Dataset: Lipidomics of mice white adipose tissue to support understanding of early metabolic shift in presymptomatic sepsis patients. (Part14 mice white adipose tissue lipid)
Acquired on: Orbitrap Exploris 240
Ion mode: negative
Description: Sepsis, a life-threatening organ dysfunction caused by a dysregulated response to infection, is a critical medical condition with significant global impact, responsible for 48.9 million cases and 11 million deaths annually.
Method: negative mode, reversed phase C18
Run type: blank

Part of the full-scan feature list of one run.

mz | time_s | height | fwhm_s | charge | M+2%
255.822 | 32 | 3.4e5 | 3 | - | -
390.870 | 32 | 1.0e5 | 3 | - | -
263.889 | 32 | 9.6e4 | 5 | - | -
492.109 | 32 | 7.1e4 | 3 | - | -
278.777 | 32 | 6.2e4 | 5 | - | -
257.819 | 33 | 3.6e5 | 3 | - | -
252.927 | 33 | 1.9e5 | 2 | - | -
231.932 | 33 | 1.8e5 | 4 | - | -
223.840 | 33 | 1.5e5 | 3 | - | -
362.875 | 33 | 1.5e5 | 3 | 1 | -
259.816 | 33 | 1.4e5 | 2 | - | -
344.864 | 33 | 8.2e4 | 3 | - | -
222.856 | 33 | 1.9e5 | 3 | - | -
224.856 | 33 | 1.6e5 | 3 | - | -
232.859 | 33 | 1.3e5 | 2 | - | -
367.906 | 34 | 7.8e4 | 3 | - | -
504.865 | 34 | 6.1e4 | 4 | - | -
368.889 | 34 | 6.0e4 | 7 | - | -
232.925 | 34 | 5.5e4 | 3 | - | -
298.943 | 35 | 1.6e6 | 3 | 1 | 4
248.960 | 35 | 1.2e6 | 3 | - | -
316.948 | 35 | 1.0e6 | 3 | - | -
588.897 | 35 | 6.8e5 | 3 | - | -
520.910 | 35 | 6.6e5 | 3 | - | -
452.923 | 35 | 6.6e5 | 3 | - | -
384.935 | 35 | 6.0e5 | 3 | - | -
656.885 | 35 | 4.4e5 | 3 | - | -
582.881 | 35 | 4.0e5 | 3 | - | -
514.893 | 35 | 3.7e5 | 3 | - | -
650.868 | 35 | 3.3e5 | 3 | - | -
446.906 | 35 | 2.9e5 | 4 | 1 | -
718.855 | 35 | 2.4e5 | 3 | - | -
724.872 | 35 | 2.4e5 | 3 | - | -
786.843 | 35 | 2.0e5 | 3 | - | -
306.919 | 35 | 1.4e5 | 3 | - | -
578.869 | 35 | 1.4e5 | 3 | - | -
238.932 | 35 | 1.2e5 | 3 | - | -
854.828 | 35 | 1.2e5 | 2 | - | -
510.882 | 35 | 1.2e5 | 3 | - | -
646.856 | 35 | 1.0e5 | 3 | - | -
374.906 | 35 | 1.0e5 | 3 | - | -
442.894 | 35 | 9.9e4 | 3 | - | -
666.841 | 35 | 8.1e4 | 3 | - | -
258.916 | 35 | 7.4e4 | 5 | - | -
922.817 | 35 | 7.2e4 | 2 | - | -
572.851 | 35 | 6.7e4 | 4 | - | -
254.917 | 35 | 6.6e4 | 5 | - | -
598.854 | 35 | 6.6e4 | 4 | - | -
566.903 | 35 | 6.5e4 | 3 | - | -
371.901 | 35 | 6.4e4 | 5 | - | -
780.826 | 35 | 6.3e4 | 5 | - | -
734.828 | 35 | 6.1e4 | 3 | - | -
333.938 | 35 | 6.1e4 | 3 | - | -
396.891 | 35 | 5.7e4 | 5 | - | -
604.871 | 35 | 5.6e4 | 3 | - | -
708.826 | 35 | 5.6e4 | 3 | - | -
265.951 | 35 | 5.5e4 | 3 | - | -
378.918 | 35 | 4.6e5 | 5 | 1 | -
310.931 | 35 | 3.0e5 | 6 | - | -
394.891 | 35 | 1.6e5 | 5 | - | -
362.941 | 35 | 1.4e5 | 4 | 1 | -
226.966 | 35 | 1.4e5 | 5 | - | -
294.953 | 35 | 1.1e5 | 5 | - | -
217.033 | 35 | 1.0e5 | 2 | - | -
712.838 | 35 | 1.0e5 | 5 | - | -
279.011 | 35 | 1.0e5 | 3 | - | -
326.903 | 35 | 9.5e4 | 5 | - | -
284.968 | 35 | 9.4e4 | 3 | - | -
397.889 | 36 | 1.8e5 | 4 | - | -
644.851 | 36 | 1.1e5 | 5 | - | -
282.989 | 37 | 1.5e5 | 3 | - | -
576.863 | 37 | 1.3e5 | 9 | - | -
225.008 | 37 | 8.8e4 | 3 | - | -
329.901 | 37 | 7.5e4 | 5 | - | -
508.876 | 37 | 1.7e5 | 6 | - | -
210.884 | 37 | 6.8e4 | 15 | - | -
592.836 | 37 | 5.7e4 | 9 | - | -
329.927 | 39 | 1.2e5 | 3 | - | -
311.002 | 39 | 1.1e5 | 3 | - | -
387.000 | 39 | 6.7e4 | 3 | - | -
339.956 | 39 | 5.8e4 | 3 | - | -
299.026 | 39 | 5.5e4 | 6 | - | -
281.010 | 39 | 3.3e5 | 3 | - | -
357.007 | 39 | 2.4e5 | 3 | 1 | -
223.028 | 39 | 1.6e5 | 11 | - | -
299.934 | 39 | 1.6e5 | 3 | - | -
375.932 | 39 | 1.1e5 | 3 | - | -
309.963 | 39 | 8.2e4 | 3 | - | -
242.176 | 39 | 7.0e4 | 5 | - | -
289.906 | 39 | 6.3e4 | 3 | - | -
365.903 | 39 | 5.6e4 | 3 | - | -
301.931 | 39 | 5.5e4 | 3 | - | -
215.129 | 40 | 9.3e4 | 3 | - | -
323.885 | 42 | 1.1e5 | 24 | - | -
229.144 | 42 | 7.4e4 | 3 | - | -
385.021 | 43 | 2.9e5 | 4 | 1 | -
403.946 | 43 | 2.2e5 | 4 | 1 | 43
297.047 | 43 | 1.5e5 | 3 | 1 | -
413.974 | 43 | 1.3e5 | 4 | 1 | -
431.027 | 43 | 1.0e5 | 4 | 1 | -
322.887 | 43 | 9.1e4 | 153 | - | -
449.951 | 43 | 6.9e4 | 5 | - | -
243.160 | 44 | 8.4e4 | 3 | - | -
355.028 | 45 | 3.0e6 | 3 | 1 | 10
232.764 | 45 | 3.7e5 | 141 | - | -
367.918 | 45 | 1.0e5 | 3 | - | -
381.987 | 45 | 8.4e4 | 3 | - | -
396.959 | 45 | 8.1e4 | 2 | - | -
399.036 | 45 | 7.1e4 | 3 | - | -
313.856 | 45 | 6.8e4 | 31 | - | -
418.894 | 45 | 5.8e4 | 91 | - | -
373.953 | 45 | 2.1e6 | 3 | 1 | 42
383.982 | 45 | 1.3e6 | 3 | 1 | 11
363.924 | 45 | 6.4e5 | 3 | 1 | 75
371.958 | 45 | 1.2e5 | 3 | - | -
433.964 | 45 | 9.3e4 | 3 | - | -
257.768 | 45 | 8.3e4 | 43 | - | -
253.773 | 45 | 8.1e4 | 126 | - | -
423.935 | 45 | 8.0e4 | 3 | - | -
328.956 | 45 | 7.8e4 | 3 | - | -
377.947 | 45 | 7.7e4 | 3 | - | -
327.034 | 45 | 6.5e4 | 3 | - | -
234.761 | 46 | 2.9e5 | 129 | - | -
230.766 | 46 | 2.3e5 | 108 | - | -
255.770 | 46 | 1.1e5 | 144 | - | -
228.960 | 46 | 1.0e5 | 137 | - | -
236.759 | 46 | 9.6e4 | 67 | - | -
265.148 | 47 | 1.1e5 | 5 | - | -
201.071 | 47 | 7.1e4 | 5 | - | -
293.176 | 47 | 2.3e6 | 3 | 1 | 3
236.105 | 47 | 6.4e5 | 3 | 1 | -
221.155 | 47 | 3.9e5 | 3 | 1 | -
418.040 | 47 | 3.0e5 | 3 | 1 | 60
409.145 | 47 | 2.2e5 | 3 | 1 | -
428.069 | 47 | 1.5e5 | 3 | - | -
438.098 | 47 | 9.2e4 | 4 | - | -
361.163 | 47 | 8.2e4 | 3 | - | -
423.134 | 47 | 7.4e4 | 3 | - | -
431.184 | 47 | 6.5e4 | 2 | - | -
220.147 | 47 | 6.2e4 | 3 | - | -
523.970 | 48 | 7.7e4 | 3 | - | -
505.046 | 48 | 7.4e4 | 3 | - | -
477.964 | 48 | 2.2e5 | 5 | 1 | 55
459.040 | 48 | 2.2e5 | 5 | 1 | 20
371.066 | 48 | 8.4e4 | 5 | - | -
401.034 | 49 | 2.8e5 | 3 | 1 | -
487.993 | 49 | 1.9e5 | 5 | 1 | 25
409.930 | 49 | 6.6e4 | 3 | - | -
411.927 | 49 | 6.1e4 | 3 | - | -
309.174 | 51 | 7.0e4 | 4 | - | -
434.872 | 52 | 1.7e5 | 139 | - | -
429.047 | 52 | 2.1e6 | 3 | 1 | 15
447.972 | 52 | 1.8e6 | 3 | 1 | 49
458.001 | 52 | 1.1e6 | 3 | 1 | 16
437.943 | 52 | 6.5e5 | 3 | 1 | 71
445.977 | 52 | 1.4e5 | 3 | - | -
441.937 | 52 | 1.4e5 | 3 | - | -
451.966 | 52 | 1.2e5 | 3 | - | -
456.005 | 52 | 7.8e4 | 3 | - | -
203.082 | 52 | 7.4e4 | 4 | - | -
470.978 | 52 | 6.5e4 | 3 | - | -
310.857 | 53 | 8.7e4 | 53 | - | -
203.074 | 53 | 7.9e4 | 10 | - | -
497.954 | 53 | 6.1e4 | 4 | - | -
256.955 | 58 | 6.4e5 | 161 | - | -
233.155 | 59 | 1.7e5 | 4 | 1 | -
562.012 | 59 | 1.5e5 | 5 | 1 | 29
551.983 | 59 | 1.4e5 | 7 | 1 | 49
533.058 | 59 | 1.2e5 | 7 | 1 | 26
429.047 | 60 | 3.9e5 | 4 | 1 | -
437.943 | 60 | 1.3e5 | 5 | - | -
439.940 | 60 | 1.2e5 | 4 | - | -
313.078 | 60 | 7.8e4 | 5 | - | -
532.019 | 64 | 8.3e5 | 4 | 1 | 21
502.859 | 64 | 1.2e5 | 148 | - | -
571.973 | 64 | 7.0e4 | 3 | - | -
503.066 | 64 | 1.9e6 | 4 | 1 | 19
521.991 | 64 | 1.6e6 | 4 | 1 | 53
511.962 | 64 | 6.9e5 | 4 | 1 | 86
515.956 | 64 | 1.8e5 | 4 | 1 | -
489.014 | 64 | 9.8e4 | 4 | - | -
519.995 | 64 | 9.3e4 | 4 | - | -
507.938 | 64 | 8.3e4 | 4 | - | -
530.024 | 64 | 7.1e4 | 3 | - | -
544.997 | 64 | 6.3e4 | 3 | - | -
534.968 | 64 | 6.0e4 | 3 | - | -
450.844 | 65 | 6.0e4 | 93 | - | -
518.832 | 67 | 7.0e4 | 51 | - | -
271.007 | 68 | 6.0e4 | 83 | - | -
250.145 | 70 | 6.4e4 | 4 | - | -
607.077 | 73 | 1.1e5 | 4 | 1 | 27
626.002 | 73 | 1.0e5 | 5 | 1 | 64
636.031 | 73 | 8.7e4 | 4 | 1 | 44
310.870 | 75 | 6.5e4 | 80 | - | -
632.817 | 77 | 6.6e4 | 63 | - | -
341.049 | 80 | 3.2e5 | 509 | - | -
388.874 | 80 | 5.7e4 | 59 | - | -
274.960 | 81 | 6.0e4 | 38 | - | -
320.886 | 83 | 1.7e5 | 158 | - | -
581.958 | 83 | 1.2e5 | 3 | 1 | 48
239.903 | 83 | 9.9e4 | 364 | - | -
563.033 | 84 | 1.1e5 | 5 | 1 | -
206.973 | 85 | 3.1e6 | 179 | 1 | 2
573.390 | 85 | 1.7e6 | 5 | 1 | 7
304.914 | 85 | 7.1e5 | 759 | - | -
221.025 | 85 | 3.5e5 | 292 | - | -
203.087 | 85 | 1.7e5 | 9 | - | -
572.384 | 85 | 9.6e4 | 4 | - | -
641.377 | 85 | 9.2e4 | 5 | - | -
594.014 | 85 | 8.5e4 | 3 | - | -
703.348 | 85 | 8.0e4 | 5 | - | -
577.085 | 85 | 1.7e6 | 4 | 1 | 26
596.010 | 85 | 1.1e6 | 4 | 1 | 67
585.981 | 85 | 7.2e5 | 4 | 1 | 85
606.038 | 85 | 5.1e5 | 4 | 1 | 25
589.975 | 85 | 2.0e5 | 4 | 1 | -
346.018 | 85 | 9.0e4 | 187 | - | -
231.871 | 85 | 8.1e4 | 169 | - | -
621.958 | 85 | 7.2e4 | 4 | - | -
623.955 | 85 | 6.8e4 | 5 | - | -
485.337 | 89 | 3.8e5 | 5 | 1 | -
299.002 | 93 | 2.2e5 | 548 | - | -
681.296 | 94 | 1.5e5 | 4 | 1 | -
204.974 | 95 | 1.8e5 | 166 | - | -
254.957 | 95 | 8.8e4 | 146 | - | -
229.874 | 95 | 1.9e5 | 645 | - | -
210.950 | 96 | 7.4e5 | 167 | - | -
252.997 | 97 | 8.6e4 | 248 | - | -
700.021 | 99 | 6.6e4 | 5 | 1 | 58
219.175 | 99 | 2.3e5 | 5 | 1 | -
473.073 | 108 | 6.8e4 | 4 | - | -
697.973 | 120 | 8.8e4 | 4 | 1 | 51
651.103 | 121 | 9.8e5 | 5 | 1 | 34
670.028 | 121 | 5.6e5 | 5 | 1 | 75
659.999 | 121 | 5.1e5 | 5 | 1 | 96
680.057 | 121 | 2.0e5 | 5 | 1 | 43
663.995 | 121 | 1.9e5 | 5 | 1 | 19
239.060 | 121 | 9.1e4 | 10 | - | -
695.976 | 121 | 6.9e4 | 5 | 1 | -
586.820 | 127 | 6.1e4 | 155 | - | -
454.134 | 130 | 2.2e5 | 5 | 1 | 72
492.108 | 130 | 2.1e5 | 5 | 1 | -
490.111 | 130 | 1.7e5 | 5 | 1 | -
615.955 | 143 | 6.6e4 | 6 | 1 | 79
625.984 | 144 | 6.1e4 | 6 | - | -
607.060 | 145 | 7.6e4 | 7 | 1 | 40
339.916 | 163 | 6.1e4 | 23 | - | -
341.913 | 166 | 5.8e4 | 95 | - | -
754.076 | 175 | 1.4e5 | 5 | 1 | 50
619.786 | 175 | 5.8e4 | 15 | - | -
725.122 | 176 | 7.4e5 | 5 | 1 | 41
734.018 | 176 | 4.8e5 | 5 | 1 | 98
744.047 | 176 | 4.5e5 | 5 | 1 | 78
738.013 | 176 | 1.9e5 | 5 | 1 | 29
313.078 | 176 | 9.5e4 | 6 | 1 | -
769.995 | 176 | 8.7e4 | 3 | 1 | 101
773.990 | 176 | 5.8e4 | 3 | - | -
482.166 | 181 | 6.0e4 | 5 | - | -
416.074 | 183 | 4.0e5 | 5 | 1 | 95
420.068 | 183 | 1.4e5 | 5 | 1 | -
426.103 | 183 | 8.2e4 | 5 | - | -
384.161 | 183 | 6.1e4 | 5 | - | -
494.245 | 189 | 8.6e4 | 46 | - | -
482.166 | 189 | 4.5e5 | 3 | 1 | 59
518.142 | 189 | 4.2e5 | 4 | 1 | 88
522.136 | 189 | 1.3e5 | 3 | - | -
421.226 | 190 | 7.2e4 | 24 | - | -
492.195 | 190 | 6.6e4 | 3 | - | -
493.242 | 191 | 2.9e5 | 211 | - | -
313.968 | 191 | 1.3e5 | 422 | - | -
522.195 | 192 | 5.5e4 | 69 | - | -
503.140 | 201 | 5.8e4 | 62 | - | -
681.077 | 203 | 2.2e5 | 5 | 1 | 42
689.973 | 203 | 2.0e5 | 5 | 1 | 105
700.002 | 203 | 1.4e5 | 5 | 1 | 66
693.969 | 203 | 7.9e4 | 4 | 1 | -
810.034 | 225 | 6.8e5 | 4 | 1 | 52
808.037 | 225 | 5.9e5 | 4 | 1 | -
799.141 | 225 | 5.7e5 | 4 | 1 | 53
818.065 | 225 | 4.5e5 | 4 | 1 | 86
828.094 | 225 | 1.2e5 | 4 | 1 | 52
729.178 | 225 | 1.1e5 | 4 | 1 | 36
846.010 | 225 | 1.1e5 | 3 | 1 | 52
844.013 | 225 | 9.6e4 | 4 | 1 | -
313.078 | 226 | 8.2e4 | 5 | 1 | -
849.007 | 226 | 6.8e4 | 3 | - | -
831.043 | 226 | 6.2e4 | 3 | 1 | 85
231.918 | 241 | 2.5e5 | 686 | - | -
227.894 | 241 | 1.6e5 | 4 | - | -
241.946 | 241 | 1.1e5 | 10 | - | -
283.856 | 241 | 9.8e4 | 66 | - | -
307.936 | 241 | 6.7e4 | 10 | 1 | -
444.105 | 243 | 4.8e5 | 5 | 1 | 101
448.099 | 243 | 1.5e5 | 5 | 1 | -
454.134 | 243 | 8.5e4 | 6 | 1 | 91
383.189 | 243 | 7.2e4 | 3 | - | -
412.192 | 243 | 6.2e4 | 5 | - | -
225.798 | 243 | 5.6e4 | 10 | - | -
709.109 | 249 | 6.2e4 | 3 | - | -
352.853 | 252 | 1.5e5 | 5 | - | -
205.988 | 252 | 9.8e4 | 14 | - | -
212.911 | 252 | 5.8e4 | 4 | - | -
755.096 | 262 | 1.4e5 | 8 | 1 | 44
763.992 | 263 | 1.7e5 | 8 | 1 | -
774.021 | 263 | 1.0e5 | 8 | 1 | 69
755.961 | 263 | 6.4e4 | 7 | 1 | 48
765.990 | 264 | 2.3e5 | 8 | 1 | 35
365.884 | 285 | 1.1e5 | 784 | - | -
803.196 | 286 | 8.6e4 | 5 | - | -
920.030 | 286 | 8.1e4 | 5 | 1 | 85
918.033 | 286 | 6.2e4 | 5 | 1 | -
884.053 | 287 | 4.9e5 | 5 | 1 | 50
882.055 | 287 | 4.0e5 | 5 | 1 | -
873.159 | 287 | 3.9e5 | 5 | 1 | 57
892.084 | 287 | 3.0e5 | 5 | 1 | 83
239.060 | 287 | 1.5e5 | 6 | - | -
902.114 | 287 | 8.7e4 | 5 | 1 | 63
804.197 | 287 | 8.2e4 | 4 | 1 | 29
212.911 | 306 | 1.0e5 | 3 | - | -
225.799 | 306 | 7.5e4 | 5 | 1 | 57
220.845 | 309 | 5.9e4 | 17 | - | -
839.012 | 343 | 7.6e4 | 10 | - | -
840.009 | 344 | 1.3e5 | 11 | - | -
303.939 | 346 | 2.2e5 | 422 | - | -
829.981 | 346 | 6.1e4 | 10 | 1 | 58
829.115 | 346 | 7.0e4 | 9 | 1 | 64
842.007 | 346 | 6.8e4 | 10 | - | -
838.011 | 347 | 1.1e5 | 11 | - | -
841.009 | 347 | 7.0e4 | 11 | - | -
848.040 | 348 | 6.6e4 | 9 | 1 | -
212.911 | 350 | 7.6e4 | 5 | - | -
352.853 | 359 | 2.0e5 | 3 | - | -
225.798 | 359 | 7.5e4 | 3 | - | -
339.916 | 365 | 9.1e4 | 152 | - | -
341.913 | 365 | 8.8e4 | 128 | - | -
828.562 | 366 | 1.6e5 | 5 | 1 | -
956.074 | 371 | 2.4e5 | 6 | 1 | -
947.177 | 371 | 1.9e5 | 6 | 1 | 77
966.102 | 371 | 1.6e5 | 6 | 1 | 99
878.215 | 371 | 6.4e4 | 6 | 1 | 62
958.072 | 372 | 3.2e5 | 6 | 1 | 53
239.060 | 372 | 1.2e5 | 9 | - | -
877.215 | 372 | 7.0e4 | 7 | - | -
994.051 | 372 | 6.0e4 | 5 | 1 | 49
970.101 | 372 | 8.1e4 | 6 | 1 | -
352.853 | 378 | 3.5e5 | 3 | - | -
212.911 | 378 | 1.8e5 | 4 | - | -
225.799 | 378 | 7.1e4 | 4 | - | -
227.796 | 378 | 6.3e4 | 4 | - | -
262.858 | 378 | 5.7e4 | 5 | - | -
753.541 | 382 | 7.4e4 | 7 | 1 | -
349.944 | 384 | 9.0e4 | 386 | - | -
212.911 | 390 | 6.9e4 | 4 | - | -
351.941 | 393 | 6.8e4 | 22 | - | -
257.819 | 394 | 1.9e5 | 709 | - | -
870.503 | 396 | 6.1e4 | 7 | 1 | -
740.546 | 397 | 1.0e6 | 8 | 1 | 11
808.533 | 397 | 9.5e4 | 8 | 1 | -
607.269 | 397 | 7.0e4 | 8 | - | -
739.540 | 397 | 7.0e4 | 7 | - | -
553.233 | 398 | 7.6e5 | 7 | 1 | 87
557.227 | 398 | 2.5e5 | 6 | 1 | -
563.262 | 398 | 1.5e5 | 7 | 1 | 74
576.239 | 398 | 7.1e4 | 8 | - | -
599.237 | 398 | 6.4e4 | 7 | 1 | -
597.240 | 399 | 6.0e4 | 7 | - | -
265.850 | 400 | 6.7e4 | 234 | - | -
217.850 | 419 | 6.0e4 | 51 | - | -
212.911 | 421 | 8.0e4 | 3 | - | -
203.082 | 422 | 7.4e4 | 19 | - | -
782.637 | 423 | 8.3e5 | 9 | 1 | 14
850.624 | 423 | 1.0e5 | 9 | 1 | -
212.911 | 441 | 9.0e4 | 5 | - | -
212.911 | 448 | 6.3e4 | 5 | - | -
234.761 | 451 | 7.6e4 | 78 | - | -
359.973 | 461 | 6.0e4 | 15 | - | -
212.911 | 481 | 6.6e4 | 2 | - | -
1022.197 | 484 | 9.8e4 | 8 | - | -
1030.092 | 485 | 1.5e5 | 8 | 1 | -
1040.122 | 485 | 1.1e5 | 10 | 1 | -
1032.091 | 486 | 2.1e5 | 7 | 1 | 52
1023.196 | 486 | 9.4e4 | 8 | 1 | 40
1042.119 | 487 | 1.2e5 | 8 | 1 | 39
1021.196 | 487 | 1.1e5 | 9 | - | -
951.234 | 487 | 6.1e4 | 8 | 1 | -
223.840 | 488 | 1.0e5 | 416 | - | -
263.852 | 491 | 6.3e4 | 72 | - | -
1063.536 | 491 | 5.9e4 | 11 | 1 | -
626.253 | 491 | 5.7e4 | 15 | - | -
933.577 | 492 | 1.0e5 | 9 | 1 | -
800.613 | 492 | 9.7e4 | 8 | - | -
996.552 | 493 | 5.8e4 | 11 | - | -
787.575 | 493 | 1.2e5 | 9 | 1 | 37
607.328 | 493 | 1.0e5 | 14 | 1 | -
616.224 | 493 | 9.9e4 | 37 | 1 | 89
315.965 | 493 | 5.7e4 | 19 | - | -
797.603 | 494 | 3.2e6 | 10 | 1 | 12
219.845 | 494 | 7.0e5 | 763 | - | -
865.590 | 494 | 3.1e5 | 10 | 1 | 18
796.597 | 494 | 2.5e5 | 8 | - | -
